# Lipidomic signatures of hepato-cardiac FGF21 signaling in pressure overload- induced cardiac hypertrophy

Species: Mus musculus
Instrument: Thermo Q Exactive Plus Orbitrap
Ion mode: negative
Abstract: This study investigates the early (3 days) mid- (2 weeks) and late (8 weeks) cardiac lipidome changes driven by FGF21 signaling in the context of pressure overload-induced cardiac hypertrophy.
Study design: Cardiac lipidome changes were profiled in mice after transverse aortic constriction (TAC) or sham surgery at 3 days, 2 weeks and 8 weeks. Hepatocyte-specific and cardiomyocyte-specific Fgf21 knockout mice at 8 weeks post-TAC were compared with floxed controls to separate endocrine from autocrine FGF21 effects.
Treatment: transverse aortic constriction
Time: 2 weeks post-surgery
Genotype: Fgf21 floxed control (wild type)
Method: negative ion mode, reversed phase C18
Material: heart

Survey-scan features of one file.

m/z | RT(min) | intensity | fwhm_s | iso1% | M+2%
467.0138 | 7.56 | 6.6e4 | 11 | - | -
776.5451 | 7.57 | 2.4e5 | 21 | - | -
497.0247 | 7.57 | 1.1e5 | 25 | - | -
455.0147 | 7.57 | 8.7e4 | 35 | - | -
459.0276 | 7.57 | 8.4e4 | 11 | - | -
401.0427 | 7.57 | 8.2e4 | 35 | - | -
599.0351 | 7.57 | 8.1e4 | 35 | - | -
735.5179 | 7.57 | 7.8e4 | 6 | - | -
435.0278 | 7.57 | 7.2e4 | 35 | - | -
409.0309 | 7.57 | 6.9e4 | 36 | - | -
477.0188 | 7.58 | 7.4e4 | 25 | - | -
289.0117 | 7.59 | 9.0e4 | 27 | - | -
539.0349 | 7.59 | 7.5e4 | 38 | - | -
315.0079 | 7.61 | 7.9e4 | 19 | - | -
537.0181 | 7.61 | 7.8e4 | 27 | - | -
204.9885 | 7.61 | 6.7e4 | 31 | - | -
202.9388 | 7.61 | 6.5e4 | 11 | - | -
984.5132 | 7.62 | 9.9e4 | 9 | - | -
293.1763 | 7.62 | 9.7e4 | 35 | - | -
473.2830 | 7.62 | 9.3e4 | 19 | - | -
358.9958 | 7.62 | 7.5e4 | 8 | - | -
541.0508 | 7.62 | 7.3e4 | 17 | - | -
355.0204 | 7.63 | 1.6e5 | 17 | - | -
985.5119 | 7.63 | 1.3e5 | 9 | 71 | -
341.0044 | 7.63 | 1.3e5 | 28 | - | -
323.0138 | 7.63 | 1.2e5 | 29 | - | -
950.5594 | 7.63 | 1.0e5 | 9 | - | -
202.9928 | 7.63 | 1.0e5 | 37 | - | -
465.0182 | 7.63 | 9.9e4 | 39 | - | -
776.5613 | 7.63 | 9.4e4 | 10 | - | -
200.1184 | 7.63 | 9.0e4 | 28 | - | -
341.8580 | 7.63 | 6.8e4 | 9 | - | -
435.0083 | 7.63 | 6.6e4 | 6 | - | -
794.5344 | 7.65 | 1.2e5 | 17 | 69 | -
212.9973 | 7.65 | 9.9e4 | 24 | - | -
331.0028 | 7.65 | 7.7e4 | 15 | - | -
365.0247 | 7.65 | 7.6e4 | 30 | - | -
245.0037 | 7.65 | 7.4e4 | 10 | - | -
637.0500 | 7.65 | 6.8e4 | 22 | - | -
259.0009 | 7.66 | 1.5e5 | 23 | - | -
469.0297 | 7.66 | 1.0e5 | 14 | - | -
186.9977 | 7.66 | 9.4e4 | 32 | - | -
230.9881 | 7.66 | 8.8e4 | 5 | - | -
625.0501 | 7.66 | 7.5e4 | 34 | - | -
575.0529 | 7.66 | 6.9e4 | 27 | - | -
217.0087 | 7.66 | 6.8e4 | 29 | - | -
914.4562 | 7.67 | 3.3e5 | 10 | - | -
792.5570 | 7.67 | 2.3e5 | 10 | 64 | -
742.5408 | 7.67 | 2.0e5 | 12 | 62 | -
262.9950 | 7.67 | 8.9e4 | 33 | - | -
397.0311 | 7.67 | 7.0e4 | 27 | - | -
483.0456 | 7.67 | 7.0e4 | 37 | - | -
593.0255 | 7.67 | 6.7e4 | 4 | - | -
209.0035 | 7.68 | 1.1e5 | 13 | - | -
385.0118 | 7.68 | 8.9e4 | 23 | - | -
453.0189 | 7.68 | 7.8e4 | 18 | - | -
912.4560 | 7.70 | 2.0e5 | 11 | - | -
170.9863 | 7.70 | 1.6e5 | 33 | - | -
188.9971 | 7.70 | 1.4e5 | 14 | - | -
212.9101 | 7.70 | 1.4e5 | 20 | - | -
246.9999 | 7.70 | 1.3e5 | 35 | - | -
832.5131 | 7.70 | 1.3e5 | 12 | 52 | -
317.0069 | 7.70 | 1.1e5 | 24 | - | -
214.9930 | 7.70 | 8.9e4 | 35 | - | -
356.9996 | 7.70 | 8.4e4 | 35 | - | -
329.0051 | 7.70 | 6.8e4 | 12 | - | -
187.1060 | 7.70 | 6.7e4 | 24 | - | -
836.5462 | 7.71 | 2.9e5 | 8 | - | -
862.4551 | 7.71 | 1.1e5 | 11 | - | -
383.0156 | 7.71 | 1.0e5 | 40 | - | -
523.0229 | 7.71 | 8.3e4 | 25 | - | -
587.0357 | 7.71 | 6.9e4 | 11 | - | -
221.0036 | 7.71 | 6.8e4 | 21 | - | -
373.0111 | 7.72 | 1.2e5 | 34 | - | -
152.9956 | 7.72 | 1.2e5 | 27 | - | -
915.4593 | 7.72 | 1.0e5 | 10 | - | -
876.4503 | 7.72 | 9.4e4 | 10 | 76 | -
332.9991 | 7.72 | 7.5e4 | 16 | - | -
274.9958 | 7.72 | 6.6e4 | 21 | - | -
230.9878 | 7.73 | 8.0e4 | 6 | - | -
840.5768 | 7.74 | 3.1e5 | 11 | - | -
778.5299 | 7.74 | 2.3e5 | 10 | - | -
447.0276 | 7.74 | 1.1e5 | 32 | - | -
308.9982 | 7.74 | 8.9e4 | 32 | - | -
331.0229 | 7.74 | 7.1e4 | 14 | - | -
245.0042 | 7.75 | 8.0e4 | 8 | - | -
505.0328 | 7.75 | 7.4e4 | 6 | - | -
509.0243 | 7.75 | 6.9e4 | 16 | - | -
473.0260 | 7.75 | 6.7e4 | 6 | - | -
623.0349 | 7.75 | 6.7e4 | 7 | - | -
615.0293 | 7.75 | 6.6e4 | 18 | - | -
271.0012 | 7.75 | 6.6e4 | 32 | - | -
731.4889 | 7.77 | 1.1e5 | 9 | 47 | -
1480.0379 | 7.77 | 1.1e5 | 8 | - | -
423.0083 | 7.77 | 8.3e4 | 17 | - | -
667.0425 | 7.77 | 6.7e4 | 9 | - | -
413.0259 | 7.78 | 8.0e4 | 20 | - | -
617.0256 | 7.78 | 6.7e4 | 21 | - | -
487.0208 | 7.79 | 8.8e4 | 33 | - | -
701.0451 | 7.79 | 7.0e4 | 12 | - | -
787.5982 | 7.80 | 3.4e5 | 11 | 49 | 22
736.5518 | 7.80 | 1.6e5 | 10 | - | -
1481.0408 | 7.80 | 1.1e5 | 9 | - | -
212.9973 | 7.80 | 8.6e4 | 25 | - | -
509.0444 | 7.80 | 8.6e4 | 20 | - | -
202.9964 | 7.80 | 7.5e4 | 6 | - | -
297.1628 | 7.80 | 7.4e4 | 33 | - | -
358.9965 | 7.80 | 7.2e4 | 6 | - | -
613.0507 | 7.80 | 6.7e4 | 6 | - | -
911.5663 | 7.82 | 3.3e5 | 9 | 54 | -
863.4375 | 7.82 | 1.3e5 | 8 | - | -
782.5348 | 7.82 | 1.2e5 | 12 | - | -
865.6062 | 7.82 | 8.8e4 | 9 | - | -
637.0327 | 7.82 | 6.7e4 | 27 | - | -
623.0541 | 7.82 | 6.7e4 | 31 | - | -
890.4649 | 7.83 | 2.1e5 | 7 | - | -
258.9007 | 7.83 | 1.7e5 | 12 | - | -
565.0118 | 7.83 | 8.0e4 | 9 | - | -
665.0442 | 7.83 | 6.9e4 | 21 | - | -
265.0106 | 7.84 | 1.0e5 | 36 | - | -
737.5544 | 7.84 | 6.8e4 | 8 | - | -
792.5683 | 7.86 | 9.9e4 | 10 | - | -
605.0268 | 7.86 | 8.4e4 | 13 | - | -
913.5730 | 7.86 | 8.2e4 | 6 | - | -
568.4950 | 7.87 | 1.7e5 | 7 | - | -
875.4652 | 7.87 | 1.4e5 | 8 | - | -
760.5295 | 7.87 | 1.1e5 | 14 | - | -
443.0160 | 7.87 | 9.6e4 | 6 | - | -
639.0289 | 7.87 | 7.8e4 | 27 | - | -
776.5439 | 7.88 | 2.4e5 | 7 | - | -
891.4691 | 7.88 | 1.1e5 | 7 | - | -
299.0162 | 7.88 | 7.1e4 | 11 | - | -
799.5492 | 7.89 | 1.5e5 | 14 | - | -
233.1542 | 7.89 | 1.2e5 | 17 | - | -
812.4392 | 7.89 | 1.1e5 | 9 | - | -
427.0412 | 7.89 | 6.8e4 | 5 | - | -
892.4051 | 7.91 | 2.2e5 | 11 | - | -
747.1807 | 7.91 | 1.7e5 | 9 | 52 | -
890.4045 | 7.91 | 1.7e5 | 11 | - | -
258.9006 | 7.92 | 1.8e5 | 5 | - | -
844.5352 | 7.93 | 1.3e5 | 13 | - | -
814.5010 | 7.94 | 2.4e5 | 13 | 45 | -
751.5285 | 7.94 | 1.2e5 | 8 | - | -
886.4056 | 7.94 | 1.2e5 | 10 | - | -
186.7560 | 7.94 | 7.1e4 | 7 | - | -
745.8466 | 7.95 | 1.6e5 | 6 | - | -
889.4052 | 7.95 | 1.2e5 | 11 | - | -
893.4078 | 7.95 | 9.6e4 | 9 | - | -
187.9408 | 7.95 | 6.9e4 | 25 | - | -
597.0193 | 7.96 | 7.9e4 | 8 | - | -
545.0437 | 7.96 | 6.6e4 | 5 | - | -
894.4446 | 7.98 | 3.0e5 | 14 | - | -
891.4063 | 7.98 | 1.2e5 | 9 | - | -
535.0226 | 7.98 | 1.1e5 | 7 | - | -
339.2005 | 7.98 | 8.6e4 | 36 | - | -
543.0292 | 7.98 | 8.0e4 | 10 | - | -
274.9959 | 7.98 | 6.8e4 | 10 | - | -
925.4744 | 7.99 | 1.6e5 | 15 | - | -
839.5908 | 7.99 | 1.1e5 | 8 | - | -
524.2787 | 7.99 | 9.2e4 | 5 | - | -
600.5215 | 7.99 | 8.9e4 | 6 | - | -
904.6082 | 7.99 | 8.2e4 | 8 | - | -
641.0449 | 7.99 | 7.6e4 | 29 | - | -
545.0258 | 7.99 | 7.3e4 | 38 | - | -
453.0187 | 7.99 | 7.0e4 | 10 | - | -
896.4448 | 8.00 | 3.5e5 | 15 | 35 | -
1488.0441 | 8.00 | 2.3e5 | 10 | - | -
843.5858 | 8.00 | 9.1e4 | 9 | - | -
381.0201 | 8.00 | 8.4e4 | 33 | - | -
739.5129 | 8.00 | 7.2e4 | 6 | - | -
295.0013 | 8.00 | 6.9e4 | 6 | - | -
781.5034 | 8.02 | 1.3e5 | 7 | - | -
423.0083 | 8.02 | 1.0e5 | 5 | - | -
431.0163 | 8.02 | 9.3e4 | 15 | - | -
465.0183 | 8.02 | 9.0e4 | 7 | - | -
475.0223 | 8.02 | 8.6e4 | 7 | - | -
248.9989 | 8.02 | 7.9e4 | 8 | - | -
187.0966 | 8.02 | 7.5e4 | 35 | - | -
515.0151 | 8.02 | 7.5e4 | 33 | - | -
451.0393 | 8.02 | 6.6e4 | 7 | - | -
925.4534 | 8.03 | 1.5e5 | 8 | - | -
780.5358 | 8.03 | 9.8e4 | 9 | - | -
417.0176 | 8.03 | 7.6e4 | 38 | - | -
513.0192 | 8.03 | 7.0e4 | 33 | - | -
1489.0469 | 8.04 | 2.0e5 | 10 | 55 | -
152.9955 | 8.04 | 7.7e4 | 7 | - | -
427.0221 | 8.04 | 6.8e4 | 6 | - | -
495.0291 | 8.05 | 1.0e5 | 7 | - | -
541.0508 | 8.05 | 7.6e4 | 21 | - | -
607.0415 | 8.05 | 6.6e4 | 6 | - | -
299.0163 | 8.05 | 6.6e4 | 21 | - | -
311.1692 | 8.07 | 1.1e5 | 72 | - | -
267.0099 | 8.07 | 7.6e4 | 21 | - | -
183.0064 | 8.07 | 6.6e4 | 9 | - | -
787.5980 | 8.08 | 1.1e5 | 7 | - | -
347.0149 | 8.08 | 7.4e4 | 5 | - | -
511.0401 | 8.08 | 6.8e4 | 5 | - | -
849.5851 | 8.09 | 1.9e5 | 16 | - | -
235.0031 | 8.09 | 8.4e4 | 8 | - | -
285.0006 | 8.09 | 7.5e4 | 19 | - | -
591.0479 | 8.09 | 7.4e4 | 33 | - | -
367.0041 | 8.09 | 7.3e4 | 32 | - | -
333.0184 | 8.09 | 7.0e4 | 12 | - | -
871.5714 | 8.09 | 6.6e4 | 5 | - | -
856.5989 | 8.10 | 2.1e5 | 15 | - | -
889.4538 | 8.10 | 1.0e5 | 10 | - | -
631.0417 | 8.10 | 9.9e4 | 27 | - | -
639.0295 | 8.10 | 8.6e4 | 6 | - | -
611.0343 | 8.10 | 7.4e4 | 35 | - | -
391.0026 | 8.10 | 7.0e4 | 9 | - | -
808.5506 | 8.11 | 1.3e5 | 7 | 53 | -
890.4561 | 8.11 | 1.1e5 | 4 | - | -
445.0122 | 8.11 | 8.7e4 | 29 | - | -
505.0330 | 8.11 | 8.1e4 | 17 | - | -
521.0440 | 8.11 | 7.3e4 | 10 | - | -
679.0592 | 8.11 | 6.6e4 | 14 | - | -
503.0161 | 8.13 | 6.8e4 | 34 | - | -
773.2367 | 8.13 | 6.7e4 | 6 | - | -
317.0065 | 8.13 | 6.7e4 | 6 | - | -
603.0478 | 8.14 | 6.6e4 | 13 | - | -
918.4210 | 8.15 | 1.4e5 | 9 | 43 | 34
917.4217 | 8.15 | 8.7e4 | 13 | - | -
320.9984 | 8.15 | 7.0e4 | 25 | - | -
744.5369 | 8.15 | 6.6e4 | 8 | - | -
867.5963 | 8.16 | 3.4e5 | 11 | 34 | -
840.5171 | 8.16 | 2.4e5 | 12 | 54 | -
198.8635 | 8.16 | 1.3e5 | 22 | - | -
902.4650 | 8.16 | 1.1e5 | 10 | 62 | -
915.4211 | 8.16 | 9.3e4 | 7 | - | -
663.0475 | 8.16 | 8.8e4 | 5 | - | -
885.5505 | 8.16 | 6.9e4 | 15 | - | -
629.0253 | 8.16 | 6.8e4 | 25 | - | -
762.5659 | 8.17 | 1.2e5 | 22 | - | -
816.5565 | 8.17 | 9.1e4 | 10 | - | -
557.0254 | 8.17 | 8.0e4 | 28 | - | -
771.8296 | 8.17 | 7.7e4 | 10 | - | -
509.0244 | 8.17 | 7.5e4 | 13 | - | -
399.0104 | 8.17 | 7.2e4 | 29 | - | -
587.0361 | 8.17 | 7.2e4 | 24 | - | -
916.4207 | 8.19 | 8.9e4 | 10 | - | -
609.0384 | 8.19 | 7.8e4 | 32 | - | -
481.0130 | 8.19 | 7.3e4 | 30 | - | -
419.0332 | 8.19 | 7.2e4 | 6 | - | -
258.9008 | 8.20 | 3.4e5 | 21 | - | -
201.8581 | 8.20 | 2.5e5 | 20 | - | -
735.5182 | 8.20 | 1.1e5 | 6 | - | -
283.0013 | 8.20 | 1.1e5 | 23 | - | -
257.0051 | 8.20 | 9.6e4 | 30 | - | -
202.8564 | 8.20 | 7.5e4 | 16 | - | -
723.0488 | 8.20 | 6.8e4 | 7 | - | -
734.5144 | 8.21 | 1.4e5 | 10 | - | -
349.0134 | 8.21 | 1.1e5 | 60 | - | -
862.5613 | 8.21 | 1.1e5 | 10 | 60 | -
589.0318 | 8.21 | 9.9e4 | 17 | - | -
264.9910 | 8.21 | 7.8e4 | 31 | - | -
539.0351 | 8.21 | 7.6e4 | 17 | - | -
507.0282 | 8.21 | 7.4e4 | 16 | - | -
537.0182 | 8.21 | 6.6e4 | 31 | - | -
920.4607 | 8.22 | 2.7e5 | 13 | - | -
259.9010 | 8.22 | 8.3e4 | 23 | - | -
477.0382 | 8.23 | 8.2e4 | 15 | - | -
593.0438 | 8.23 | 7.8e4 | 22 | - | -
317.0069 | 8.23 | 7.7e4 | 16 | - | -
865.4529 | 8.24 | 1.3e5 | 15 | - | -
551.0335 | 8.24 | 7.3e4 | 36 | - | -
896.4445 | 8.24 | 7.1e4 | 11 | - | -
697.0505 | 8.24 | 6.8e4 | 20 | - | -
157.8997 | 8.24 | 6.7e4 | 15 | - | -
861.4602 | 8.26 | 9.7e4 | 7 | - | -
245.0041 | 8.26 | 8.9e4 | 6 | - | -
297.1629 | 8.27 | 1.0e5 | 13 | - | -
206.9879 | 8.28 | 9.4e4 | 22 | - | -
315.0079 | 8.28 | 7.5e4 | 19 | - | -
332.9985 | 8.29 | 9.9e4 | 20 | - | -
180.9884 | 8.29 | 9.4e4 | 36 | - | -
192.9885 | 8.29 | 8.0e4 | 18 | - | -
397.0310 | 8.29 | 7.0e4 | 21 | - | -
707.0536 | 8.29 | 6.7e4 | 17 | - | -
864.4503 | 8.30 | 2.5e5 | 15 | - | -
805.5596 | 8.30 | 7.9e4 | 9 | - | -
401.0061 | 8.31 | 9.9e4 | 22 | - | -
230.9881 | 8.31 | 7.5e4 | 5 | - | -
262.9951 | 8.31 | 7.2e4 | 40 | - | -
848.4558 | 8.32 | 2.6e5 | 10 | 52 | 22
212.9102 | 8.32 | 1.9e5 | 12 | - | -
188.9971 | 8.32 | 1.2e5 | 26 | - | -
187.1060 | 8.32 | 7.9e4 | 20 | - | -
289.0119 | 8.32 | 7.6e4 | 23 | - | -
287.0127 | 8.32 | 7.2e4 | 17 | - | -
277.0108 | 8.32 | 7.0e4 | 27 | - | -
186.9978 | 8.33 | 9.4e4 | 21 | - | -
413.0059 | 8.33 | 7.9e4 | 19 | - | -
308.9981 | 8.33 | 7.4e4 | 19 | - | -
215.8454 | 8.33 | 6.7e4 | 10 | - | -
293.1763 | 8.34 | 9.9e4 | 37 | - | -
214.9931 | 8.34 | 9.7e4 | 35 | - | -
301.0119 | 8.34 | 7.4e4 | 26 | - | -
657.0567 | 8.34 | 7.0e4 | 30 | - | -
527.0351 | 8.34 | 6.8e4 | 37 | - | -
752.5248 | 8.35 | 2.1e5 | 11 | 54 | -
914.4562 | 8.35 | 1.4e5 | 11 | - | -
473.2831 | 8.35 | 9.8e4 | 33 | - | -
200.1185 | 8.35 | 9.7e4 | 32 | - | -
229.0089 | 8.35 | 9.2e4 | 36 | - | -
230.9880 | 8.35 | 7.1e4 | 3 | - | -
567.0287 | 8.35 | 6.8e4 | 32 | - | -
897.4597 | 8.37 | 2.2e5 | 11 | 59 | -
826.5622 | 8.37 | 1.5e5 | 21 | - | -
204.9886 | 8.37 | 7.6e4 | 34 | - | -
563.0339 | 8.37 | 7.1e4 | 6 | - | -
174.9549 | 8.38 | 2.5e5 | 74 | - | -
342.8558 | 8.38 | 1.6e5 | 11 | - | -
1207.7702 | 8.38 | 1.5e5 | 8 | 71 | -
341.0043 | 8.38 | 1.3e5 | 22 | - | -
875.5671 | 8.38 | 1.3e5 | 10 | 62 | -
547.0217 | 8.38 | 8.5e4 | 40 | - | -
615.0466 | 8.38 | 6.6e4 | 34 | - | -
423.0087 | 8.39 | 8.7e4 | 26 | - | -
543.0466 | 8.39 | 8.4e4 | 29 | - | -
483.0089 | 8.39 | 7.9e4 | 17 | - | -
236.9954 | 8.39 | 7.2e4 | 16 | - | -
485.0249 | 8.39 | 6.9e4 | 21 | - | -
913.4542 | 8.40 | 2.7e5 | 13 | - | -
246.9999 | 8.40 | 1.3e5 | 24 | - | -
447.0278 | 8.40 | 1.0e5 | 29 | - | -
152.9957 | 8.40 | 9.2e4 | 22 | - | -
365.0249 | 8.40 | 7.8e4 | 22 | - | -
319.0025 | 8.40 | 7.7e4 | 18 | - | -
193.9257 | 8.42 | 2.9e5 | 64 | - | -
222.9994 | 8.42 | 9.9e4 | 19 | - | -
341.8579 | 8.42 | 9.6e4 | 15 | - | -
419.0330 | 8.42 | 8.5e4 | 19 | - | -
965.5071 | 8.42 | 8.4e4 | 7 | - | -
154.9913 | 8.42 | 7.7e4 | 28 | - | -
276.9917 | 8.42 | 7.6e4 | 23 | - | -
401.0426 | 8.42 | 7.0e4 | 24 | - | -
259.0011 | 8.43 | 1.3e5 | 17 | - | -
291.0075 | 8.43 | 1.3e5 | 22 | - | -
469.0296 | 8.43 | 1.0e5 | 23 | - | -
356.9994 | 8.43 | 9.4e4 | 27 | - | -
369.0361 | 8.43 | 8.8e4 | 23 | - | -
421.0123 | 8.43 | 7.6e4 | 16 | - | -
385.0112 | 8.43 | 7.0e4 | 11 | - | -
217.0087 | 8.43 | 6.8e4 | 21 | - | -
295.0015 | 8.43 | 6.8e4 | 29 | - | -
675.0473 | 8.44 | 9.1e4 | 20 | - | -
383.0156 | 8.44 | 8.6e4 | 29 | - | -
245.0042 | 8.44 | 7.8e4 | 22 | - | -
267.0064 | 8.44 | 7.3e4 | 36 | - | -
230.9878 | 8.44 | 7.2e4 | 27 | - | -
205.0086 | 8.44 | 6.9e4 | 32 | - | -
780.5679 | 8.44 | 6.7e4 | 6 | - | -
355.0204 | 8.45 | 1.6e5 | 24 | - | -
265.0107 | 8.45 | 7.9e4 | 23 | - | -
553.0312 | 8.45 | 7.4e4 | 7 | - | -
565.0126 | 8.45 | 6.9e4 | 30 | - | -
273.0169 | 8.46 | 1.1e5 | 21 | - | -
437.0236 | 8.46 | 9.5e4 | 15 | - | -
187.9773 | 8.46 | 8.1e4 | 14 | - | -
339.0088 | 8.47 | 9.3e4 | 21 | - | -
435.0279 | 8.47 | 8.0e4 | 16 | - | -
368.9997 | 8.47 | 7.8e4 | 31 | - | -
215.0130 | 8.47 | 7.2e4 | 32 | - | -
389.0064 | 8.47 | 7.2e4 | 24 | - | -
800.5466 | 8.49 | 3.5e5 | 14 | 44 | -
1028.5241 | 8.49 | 2.1e5 | 16 | 48 | -
173.9250 | 8.49 | 1.2e5 | 14 | - | -
561.0373 | 8.49 | 8.4e4 | 40 | - | -
176.9970 | 8.49 | 8.1e4 | 30 | - | -
569.0245 | 8.49 | 7.7e4 | 23 | - | -
851.6020 | 8.49 | 7.2e4 | 6 | - | -
353.0049 | 8.49 | 6.8e4 | 18 | - | -
864.6133 | 8.50 | 1.7e5 | 7 | 59 | -
579.0280 | 8.50 | 1.0e5 | 23 | - | -
371.0151 | 8.50 | 1.0e5 | 27 | - | -
501.0365 | 8.50 | 9.4e4 | 22 | - | -
947.5817 | 8.50 | 9.0e4 | 17 | - | -
164.8943 | 8.50 | 8.3e4 | 8 | - | -
248.9991 | 8.50 | 7.1e4 | 24 | - | -
260.9994 | 8.50 | 7.0e4 | 7 | - | -
521.0252 | 8.50 | 6.8e4 | 5 | - | -
647.0532 | 8.50 | 6.6e4 | 18 | - | -
842.5921 | 8.51 | 3.1e5 | 9 | 48 | 22
819.5487 | 8.51 | 1.3e5 | 10 | 63 | -
223.0194 | 8.51 | 6.6e4 | 16 | - | -
776.5511 | 8.52 | 3.0e5 | 9 | - | -
993.5742 | 8.52 | 2.2e5 | 18 | - | -
913.5811 | 8.52 | 1.6e5 | 11 | - | -
673.5016 | 8.52 | 8.0e4 | 5 | - | -
216.9923 | 8.53 | 8.0e4 | 23 | - | -
778.5415 | 8.53 | 7.4e4 | 8 | - | -
603.0474 | 8.54 | 7.4e4 | 10 | - | -
1027.5228 | 8.55 | 3.2e5 | 22 | - | -
883.6054 | 8.55 | 1.8e5 | 12 | - | -
672.4984 | 8.55 | 1.5e5 | 11 | - | -
202.9388 | 8.55 | 1.1e5 | 46 | - | -
180.9723 | 8.55 | 9.5e4 | 11 | - | -
529.0309 | 8.55 | 8.1e4 | 33 | - | -
613.0311 | 8.55 | 6.7e4 | 34 | - | -
992.5695 | 8.56 | 2.7e5 | 20 | - | -
